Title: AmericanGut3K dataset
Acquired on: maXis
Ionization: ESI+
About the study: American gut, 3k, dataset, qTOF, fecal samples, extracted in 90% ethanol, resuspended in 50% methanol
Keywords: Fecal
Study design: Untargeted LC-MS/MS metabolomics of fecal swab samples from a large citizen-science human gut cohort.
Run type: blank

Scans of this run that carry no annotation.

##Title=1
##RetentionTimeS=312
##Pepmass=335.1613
m/z (Th)	abundance
335.159	999
117.066	115
92.002	109
227.178	100
134.087	97
233.111	94
158.093	81
288.136	78
151.096	75
204.932	75
312.920	72
296.864	69
154.942	66
307.055	66
141.162	59
228.982	56
313.203	53

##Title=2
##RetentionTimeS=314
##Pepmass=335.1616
m/z (Th)	abundance
335.163	999
115.076	71
291.889	71
121.101	69
303.176	69
273.940	67
151.106	64
175.152	62
323.692	58
333.148	56
256.963	54
195.125	49
313.116	49
313.202	47
275.024	43
229.054	41

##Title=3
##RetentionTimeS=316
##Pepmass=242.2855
m/z (Th)	abundance
242.287	999
227.080	72
91.054	69
85.100	47

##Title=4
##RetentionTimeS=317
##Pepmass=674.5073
m/z (Th)	abundance
674.509	999
657.474	177
291.230	158
658.471	132
119.090	116
115.075	113
197.000	103
279.198	103
292.222	100
447.296	93
215.161	90
118.098	84
391.082	84
360.884	81
459.275	81
254.149	77
433.328	77
583.053	77
283.998	74
570.863	74
659.501	74
588.354	71

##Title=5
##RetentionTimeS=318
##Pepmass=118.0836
m/z (Th)	abundance
118.086	999
94.942	37
76.927	32

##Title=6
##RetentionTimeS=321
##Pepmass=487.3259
m/z (Th)	abundance
487.324	999
419.177	159
245.947	116
401.165	116
442.197	116
403.185	112
312.836	93
380.971	93
421.031	93
449.057	86
161.004	76
261.167	73
445.267	73
347.977	56
414.152	56
427.252	56

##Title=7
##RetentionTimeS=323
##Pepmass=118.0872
m/z (Th)	abundance
118.086	999
95.943	34

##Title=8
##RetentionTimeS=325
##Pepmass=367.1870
m/z (Th)	abundance
367.187	999
365.166	95
155.089	78
337.136	71
132.062	69
197.099	53
347.883	51
128.934	49
295.178	49
298.866	49
158.966	47
357.085	44
305.856	36

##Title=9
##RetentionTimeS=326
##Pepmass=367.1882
m/z (Th)	abundance
367.186	999
117.096	122
302.166	90
278.114	85
352.071	80
181.893	75
194.064	73
310.945	63
359.255	63
245.084	61
248.944	61
249.183	58
338.999	58
171.143	56
197.054	49
305.050	49
221.129	46
139.018	44
173.152	44
357.230	44
365.193	44
168.109	41

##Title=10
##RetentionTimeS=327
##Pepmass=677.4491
m/z (Th)	abundance
677.446	999
548.297	110
284.169	90
658.986	90
281.917	88
674.509	88
129.073	80
407.057	80
235.022	78
503.257	75
581.099	75
80.941	73
675.540	68
530.722	65
372.169	63
581.022	63
316.065	60
411.067	58
531.074	58
553.021	58
293.088	55
327.197	55

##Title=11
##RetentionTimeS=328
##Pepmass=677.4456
m/z (Th)	abundance
677.444	999
245.935	106
432.121	99
397.028	93
336.166	86
281.033	83
596.959	80
277.045	77
117.085	74
308.835	74
335.169	74
674.497	74
172.889	70
353.240	67
419.052	64
559.111	58
322.924	54

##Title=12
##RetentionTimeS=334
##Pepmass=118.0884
m/z (Th)	abundance
118.086	999
115.052	50

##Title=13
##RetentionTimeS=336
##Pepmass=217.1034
m/z (Th)	abundance
217.105	999
174.104	151
133.928	88
184.050	71
80.947	63
181.102	57
172.950	54

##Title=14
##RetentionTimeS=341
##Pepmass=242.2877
m/z (Th)	abundance
242.284	999
180.009	27
165.039	23
179.183	21
80.949	18
107.086	18
86.103	15
173.034	15
209.046	14

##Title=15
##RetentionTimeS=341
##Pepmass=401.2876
m/z (Th)	abundance
401.293	999
377.005	169
399.281	121
367.000	115
99.991	104
221.141	91
312.948	91
295.986	88
183.949	75
85.065	72
330.096	72
357.000	72
149.096	70
334.150	70
266.261	67
155.039	64
152.895	62
343.096	62
216.094	59
327.122	59
358.889	59
366.963	59

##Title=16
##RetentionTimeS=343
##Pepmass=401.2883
m/z (Th)	abundance
401.287	999
369.008	119
380.104	83
379.810	80
161.093	70
306.823	70
375.997	70
378.999	70
300.965	67
376.995	67
131.979	65
229.931	65
247.930	65
373.972	62
131.081	59
317.212	57
392.889	57
304.874	54
363.213	54
399.189	54
157.106	52
176.923	52

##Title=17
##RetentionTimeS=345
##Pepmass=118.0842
m/z (Th)	abundance
118.087	999
117.069	201

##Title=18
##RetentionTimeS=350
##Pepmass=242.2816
m/z (Th)	abundance
242.284	999
220.214	46
201.167	31
85.103	27

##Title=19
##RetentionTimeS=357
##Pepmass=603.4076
m/z (Th)	abundance
603.411	999
120.958	141
347.139	104
309.190	90
261.172	84
600.453	77
529.065	74
572.030	74
213.189	67
214.123	67
250.912	67
392.994	54
521.725	54

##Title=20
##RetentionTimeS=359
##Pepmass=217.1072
m/z (Th)	abundance
217.105	999
91.057	116
128.062	99
191.057	99
173.080	90
123.009	78
87.044	76
175.100	52

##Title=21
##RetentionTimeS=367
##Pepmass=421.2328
m/z (Th)	abundance
421.237	999
146.981	102
321.138	86
119.085	61
361.141	60
195.969	58
287.187	58
221.051	56
333.044	51
213.050	49
327.033	49
248.147	46
403.255	42
406.307	42
341.787	40
419.084	39
143.088	37
164.940	37
357.968	37
381.199	35
419.269	35
372.810	33

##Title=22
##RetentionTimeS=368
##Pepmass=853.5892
m/z (Th)	abundance
853.593	999
849.623	102
221.044	90
354.231	87
229.118	81
807.992	81
197.139	78
131.084	70
689.033	70
849.409	70
192.132	67
296.079	64
491.331	64
494.262	64
849.702	64
123.995	61
720.905	61
850.599	58
201.122	55
218.078	55
827.000	55
850.279	46

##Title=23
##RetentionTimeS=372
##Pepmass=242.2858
m/z (Th)	abundance
242.285	999
218.945	37

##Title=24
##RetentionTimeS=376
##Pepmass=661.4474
m/z (Th)	abundance
661.448	999
658.517	125
227.178	118
201.114	103
314.982	90
619.424	87
520.331	84
252.891	81
337.108	75
559.028	75
639.119	75
659.483	75
195.044	72
485.174	72
658.120	72
269.075	68
563.369	68
511.074	65
644.003	65
117.095	62
164.924	62
336.115	62

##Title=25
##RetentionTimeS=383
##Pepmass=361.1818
m/z (Th)	abundance
180.905	999
173.067	922
301.210	820
359.125	692
359.367	692
241.196	666
151.148	641
315.143	641
356.386	641
127.111	589
77.007	564
314.970	410

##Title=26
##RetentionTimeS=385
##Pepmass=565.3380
m/z (Th)	abundance
565.334	999
479.232	143
563.327	98
233.071	95
562.373	95
563.363	87
386.979	66
376.042	63
215.126	61
310.309	61
382.924	61
513.266	61
540.818	61
321.223	58
532.716	48
490.273	45
501.129	45

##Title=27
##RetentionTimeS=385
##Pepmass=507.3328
m/z (Th)	abundance
507.329	999
151.103	109
504.319	87
421.216	79
276.081	71
312.987	63
486.354	57
225.087	52
382.935	52
442.154	52
142.937	49
487.295	46

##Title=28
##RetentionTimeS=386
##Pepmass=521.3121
m/z (Th)	abundance
521.311	999
463.310	195
519.269	110
242.286	104
104.938	91
284.014	88
185.075	85
349.171	85
481.834	85
180.936	82
182.125	82
210.903	77
226.067	71
151.069	69
455.039	69
198.896	66
519.194	60
436.206	52
441.189	52
504.981	47

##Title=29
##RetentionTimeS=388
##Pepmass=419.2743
m/z (Th)	abundance
419.275	999
333.170	91
339.160	66
169.043	64
156.947	62
355.227	60
83.085	54
228.200	54
328.787	54
227.199	52
359.074	52
197.150	50
251.042	50
343.208	50
400.216	48
308.945	44
390.796	40
127.041	38
293.128	36
414.801	34
202.914	32

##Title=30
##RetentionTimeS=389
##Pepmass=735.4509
m/z (Th)	abundance
735.453	999
689.435	375
691.434	129
632.132	115
355.305	106
437.158	106
691.074	103
115.122	89
361.167	83
731.497	83
460.222	80
242.282	77
329.845	74
375.247	72
298.039	69
438.135	69
567.211	69
707.502	69
386.018	60
538.204	60
637.281	60
644.017	60

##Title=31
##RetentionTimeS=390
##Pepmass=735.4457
m/z (Th)	abundance
735.453	999
691.439	95
689.434	86
226.956	84
732.549	79
113.107	77
313.135	73
145.085	66
567.914	66
432.202	59
601.130	59
690.323	59
153.129	52
519.263	48
653.017	48
692.351	48
481.185	45
631.417	45
500.246	41

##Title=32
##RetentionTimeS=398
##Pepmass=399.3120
m/z (Th)	abundance
399.308	999
115.960	152
380.325	126
125.057	107
269.940	101
393.727	98
331.969	95
357.221	95
379.316	95
293.010	89
366.993	89
272.154	85
137.133	82
209.115	79
358.002	79
381.283	76
397.210	66
257.021	51
264.849	51

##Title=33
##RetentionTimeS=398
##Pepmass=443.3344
m/z (Th)	abundance
443.337	999
441.265	108
171.149	48
401.001	48
142.944	46
328.102	45
251.080	43
305.186	39
138.899	37
428.865	35

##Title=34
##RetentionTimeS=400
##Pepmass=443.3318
m/z (Th)	abundance
443.336	999
299.264	119
113.096	55
399.195	51
140.954	47
211.075	45
248.016	45
147.113	42
385.844	42
441.259	40
325.267	34

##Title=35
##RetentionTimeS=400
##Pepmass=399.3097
m/z (Th)	abundance
399.307	999
380.309	190
379.318	143
366.999	102
397.163	99
328.206	93
394.951	91
196.006	88
211.138	85
301.160	76
155.951	61
155.068	58
187.058	55
187.148	55
306.999	55
397.315	55
80.946	50

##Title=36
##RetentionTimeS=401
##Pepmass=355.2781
m/z (Th)	abundance
355.283	999
331.309	201
314.293	102
313.301	100
147.081	81
332.318	79
135.082	67
176.917	66
295.284	66
177.168	64
151.147	56
111.057	50
201.161	50
251.272	50
321.400	50
99.060	48
310.317	46
311.179	46
313.189	46
77.005	42
195.179	42
353.179	40

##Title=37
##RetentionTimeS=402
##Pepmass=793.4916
m/z (Th)	abundance
793.497	999
747.478	166
735.402	140
790.606	127
791.497	120
113.132	114
140.073	114
689.464	107
727.391	107
437.193	104
791.587	98
691.446	94
87.045	88
279.067	85
717.472	85
88.044	81
789.487	81
735.061	78
773.591	78
329.839	75
525.086	72
233.049	68

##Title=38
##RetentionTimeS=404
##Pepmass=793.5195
m/z (Th)	abundance
747.490	999
791.069	590
175.097	530
118.096	484
441.350	469
187.090	454
355.017	454
211.053	409
775.087	393
480.778	378
774.551	378
790.584	378
281.108	363
399.237	333
789.586	333
692.984	318
89.062	303
183.065	303
674.937	303
352.954	272
453.264	272
454.137	272

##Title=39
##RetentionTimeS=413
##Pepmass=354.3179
m/z (Th)	abundance
331.303	999
354.317	422
253.232	248
119.083	221
252.835	215
269.273	215
331.212	215
95.087	208
127.096	201
243.215	201
288.924	194
313.296	188
135.082	174
312.285	174
329.838	168
157.102	154
303.114	154
95.013	141
100.065	134
186.952	134
332.239	134
125.080	127

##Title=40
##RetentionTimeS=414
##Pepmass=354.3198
m/z (Th)	abundance
331.301	999
131.093	376
77.006	310
332.308	301
313.285	202
127.091	161
338.342	153
95.082	149
90.975	145
331.019	145
99.067	136
331.694	132
332.240	132
155.107	124
97.047	116
154.110	111
333.279	107
147.089	99
203.108	99
349.316	99
225.001	91
297.216	91

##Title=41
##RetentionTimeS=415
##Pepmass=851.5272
m/z (Th)	abundance
851.536	999
805.523	195
847.577	186
848.588	139
204.126	110
232.096	104
807.980	104
227.917	101
522.523	98
847.528	95
190.107	88
198.085	85
370.013	85
754.485	82
497.103	79
804.821	79
585.813	72
343.182	66
759.528	66
486.898	63
574.579	63
849.591	63

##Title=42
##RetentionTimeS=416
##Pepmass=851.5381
m/z (Th)	abundance
851.536	999
848.604	163
88.047	158
805.522	133
747.497	90
814.040	87
824.207	87
625.948	84
164.912	82
206.128	79
240.126	79
702.680	73
847.100	73
809.934	71
456.216	68
560.998	68
278.084	65
677.385	65
781.663	65
849.872	63
849.437	60
847.582	57

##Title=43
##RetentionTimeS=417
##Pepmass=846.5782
m/z (Th)	abundance
846.578	999
87.045	655
805.521	344
457.265	170
843.485	160
561.156	156
368.839	151
484.231	151
503.315	128
801.400	124
700.205	119
329.944	115
844.917	115
806.011	110
808.005	110
168.143	105
842.918	105
417.207	96
808.980	96
407.962	92
806.523	92
825.141	92

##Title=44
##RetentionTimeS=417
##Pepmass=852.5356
m/z (Th)	abundance
852.538	999
805.528	393
807.554	232
87.044	193
474.026	175
806.522	121
740.430	111
117.089	103
244.853	103
380.294	100
788.998	100
763.253	82
327.190	71
835.779	71
265.112	64
458.282	64
496.214	64
577.165	64
848.506	64
392.195	61
771.288	61
848.576	61

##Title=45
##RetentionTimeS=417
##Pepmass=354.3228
m/z (Th)	abundance
331.303	999
113.078	960
99.063	778
354.319	577
295.281	423
147.081	394
313.286	346
79.004	336
157.159	336
283.178	317
101.044	307
315.288	279
349.309	259
249.208	230
254.211	221
145.104	211
79.022	202
125.079	202
133.104	192
258.096	192
337.302	183
332.303	163

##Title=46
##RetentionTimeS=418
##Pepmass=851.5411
m/z (Th)	abundance
851.532	999
847.579	135
756.463	74
805.540	66
760.990	62
396.757	58
607.934	52
371.208	48
780.125	46
849.990	46
380.095	45
500.719	45
747.485	43
244.178	41
454.228	41
362.183	39
806.524	39
330.986	37
529.359	37
848.641	37
87.045	35
697.120	35

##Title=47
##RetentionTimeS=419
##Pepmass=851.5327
m/z (Th)	abundance
851.532	999
805.559	128
806.524	100
849.621	74
553.132	65
437.253	63
847.602	61
239.163	59
319.220	57
515.350	54
87.045	52
291.235	52
203.128	48
691.430	48
187.144	46
234.179	46
174.077	44
573.375	44
155.106	43
195.096	43
313.195	43
587.001	43

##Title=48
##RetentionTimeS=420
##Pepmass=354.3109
m/z (Th)	abundance
331.303	999
313.295	636
332.300	239
147.085	225
352.317	138
338.310	124
85.047	97
131.090	97
149.103	97
177.159	97
339.007	97
130.075	93
114.083	90
295.281	90
111.064	86
89.062	83
195.115	83
129.072	80
115.058	76
331.260	76
313.126	73
319.207	73

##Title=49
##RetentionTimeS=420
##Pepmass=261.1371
m/z (Th)	abundance
238.885	999

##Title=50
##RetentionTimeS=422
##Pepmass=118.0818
m/z (Th)	abundance
115.606	999

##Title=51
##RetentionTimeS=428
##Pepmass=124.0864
m/z (Th)	abundance
124.087	999
124.039	123
123.091	102
124.060	65

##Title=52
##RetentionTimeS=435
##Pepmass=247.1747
m/z (Th)	abundance
124.087	999
125.087	262
212.150	127
148.089	90
99.044	82
243.104	76
169.006	70
177.162	65
186.134	51

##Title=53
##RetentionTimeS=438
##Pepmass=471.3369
m/z (Th)	abundance
244.996	999
177.085	971
284.828	860
146.159	777
80.948	750
324.884	721
451.391	721
162.905	666
363.170	666
137.005	583
139.088	555
287.817	527
468.305	500
207.020	472
434.206	472
467.139	444

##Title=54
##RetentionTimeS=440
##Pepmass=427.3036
m/z (Th)	abundance
427.305	999
175.133	84
117.089	65
123.118	62
343.994	56
364.819	54
185.154	47
379.273	47
336.328	43
251.159	41
253.177	39
425.307	39
419.200	37
353.218	30

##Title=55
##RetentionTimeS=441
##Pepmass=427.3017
m/z (Th)	abundance
427.304	999
147.072	60
324.655	58
135.118	56
385.734	55
425.189	53
203.176	51
385.271	47
124.044	44
393.353	42
424.477	38
386.736	35
425.283	31

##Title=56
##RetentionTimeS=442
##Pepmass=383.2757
m/z (Th)	abundance
383.275	999
381.327	101
367.332	77
87.044	68
80.947	66
366.282	57
381.214	57
186.063	55
221.222	55
84.087	52
306.846	50
340.335	50
330.284	42
381.149	42

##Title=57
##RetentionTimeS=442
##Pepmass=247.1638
m/z (Th)	abundance
124.087	999
247.167	126
125.092	109
191.113	71
96.048	63
212.145	63
220.085	63
125.076	57

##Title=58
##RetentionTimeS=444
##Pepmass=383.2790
m/z (Th)	abundance
383.274	999
381.333	135
143.013	130
150.140	93
360.342	93
217.158	88
381.202	80
301.832	70
95.085	67
323.915	62
159.117	54
234.959	49
345.283	47

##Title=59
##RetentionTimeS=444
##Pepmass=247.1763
m/z (Th)	abundance
124.087	999
125.088	170
165.109	104
185.128	104
213.072	98
88.030	92
141.067	86
189.114	77
206.146	71
221.132	65

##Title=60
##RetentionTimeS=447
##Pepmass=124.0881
m/z (Th)	abundance
124.087	999
100.952	52
